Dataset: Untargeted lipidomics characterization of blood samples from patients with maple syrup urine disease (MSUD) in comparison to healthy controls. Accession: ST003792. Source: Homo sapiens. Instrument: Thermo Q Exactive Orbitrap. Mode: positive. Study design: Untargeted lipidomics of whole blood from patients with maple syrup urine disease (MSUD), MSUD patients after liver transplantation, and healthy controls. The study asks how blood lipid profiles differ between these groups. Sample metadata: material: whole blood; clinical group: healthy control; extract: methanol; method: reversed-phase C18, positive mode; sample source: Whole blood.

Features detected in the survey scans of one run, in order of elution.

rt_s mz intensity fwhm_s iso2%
259 858.6515 3.4e4 66 -
259 727.5755 2.8e4 63 -
259 705.5830 2.3e4 9 -
259 584.4726 2.2e4 20 -
259 211.1805 2.0e4 29 -
259 815.6315 1.8e4 10 -
261 228.1595 4.9e4 72 -
261 835.6180 2.3e4 55 -
261 742.6189 2.3e4 33 -
261 441.3721 2.2e4 38 -
261 756.6346 2.1e4 38 -
261 314.1468 2.0e4 38 -
262 214.1437 1.2e5 95 -
262 161.1537 2.3e4 38 -
262 557.4715 2.1e4 52 -
262 387.1805 2.0e4 10 -
262 232.1733 1.9e4 24 -
263 195.1857 2.0e4 59 -
263 193.1224 1.9e4 47 -
265 306.1547 1.9e4 20 -
266 267.1596 2.0e4 20 -
266 256.1756 2.0e4 14 -
267 562.9294 2.3e4 26 -
267 512.4160 2.3e4 17 -
267 632.4371 1.9e4 17 -
267 946.7031 1.8e4 13 -
269 399.3261 2.1e4 28 -
269 326.2538 1.9e4 29 -
271 290.0815 6.6e4 71 -
271 492.3666 3.0e4 63 -
271 503.3345 2.9e4 34 -
271 180.1383 2.7e4 67 -
271 465.3193 2.4e4 42 -
271 480.9267 2.4e4 29 -
271 414.2700 2.3e4 34 -
271 290.2691 2.1e4 18 -
271 142.1421 2.0e4 22 -
271 199.1694 1.9e4 7 -
271 306.3001 1.9e4 18 -
271 576.3746 1.9e4 38 -
271 391.3108 1.7e4 13 -
271 681.4833 1.7e4 16 -
271 237.1850 1.7e4 9 -
271 169.1223 1.7e4 5 -
272 429.2401 7.6e4 67 -
272 228.1232 2.7e4 50 -
272 515.0079 2.7e4 37 -
272 902.6768 2.4e4 60 -
272 612.9848 2.3e4 33 -
272 424.3634 2.1e4 20 -
272 267.2563 2.1e4 16 -
272 348.2019 2.1e4 16 -
272 679.4377 2.0e4 10 -
272 715.5908 1.9e4 10 -
272 311.1040 1.8e4 9 -
272 286.2377 1.7e4 16 -
272 618.4208 1.6e4 13 -
274 218.9434 3.3e4 33 -
274 163.1693 3.3e4 35 -
274 352.3209 1.9e4 20 -
275 354.2766 2.8e4 64 -
275 395.3562 2.2e4 18 -
275 656.5821 2.0e4 9 -
275 406.3037 1.8e4 16 -
275 223.1693 1.7e4 10 -
276 476.3585 2.8e4 63 -
276 364.2565 2.2e4 18 -
276 253.1801 1.9e4 17 -
276 444.3258 1.8e4 13 -
276 478.3727 1.7e4 14 -
278 683.5496 2.9e4 62 -
278 269.1750 1.9e4 21 -
279 548.4678 2.2e4 5 -
279 316.3212 1.9e4 9 -
279 849.2912 1.7e4 8 -
280 632.4371 1.8e4 8 -
280 208.1334 1.8e4 14 -
282 203.0916 1.8e4 18 -
283 449.3378 1.1e5 70 -
283 413.2662 8.1e4 72 -
283 247.0506 7.5e4 75 -
283 429.2894 6.0e4 49 -
283 443.3051 5.1e4 51 -
283 457.3203 3.8e4 50 -
283 240.2279 3.7e4 55 -
283 204.0198 3.3e4 67 -
283 199.1694 2.4e4 14 -
283 211.1806 2.1e4 14 -
284 343.2952 1.4e5 105 -
284 516.2087 1.1e5 52 -
284 156.1495 3.8e4 73 -
284 382.1710 3.2e4 12 -
284 253.2406 3.1e4 60 -
284 514.3764 3.1e4 63 -
284 399.3580 2.7e4 16 -
284 922.6672 2.3e4 22 -
284 157.0862 2.3e4 17 -
284 646.4539 2.1e4 14 -
284 552.4840 2.0e4 18 -
284 228.2097 2.0e4 8 -
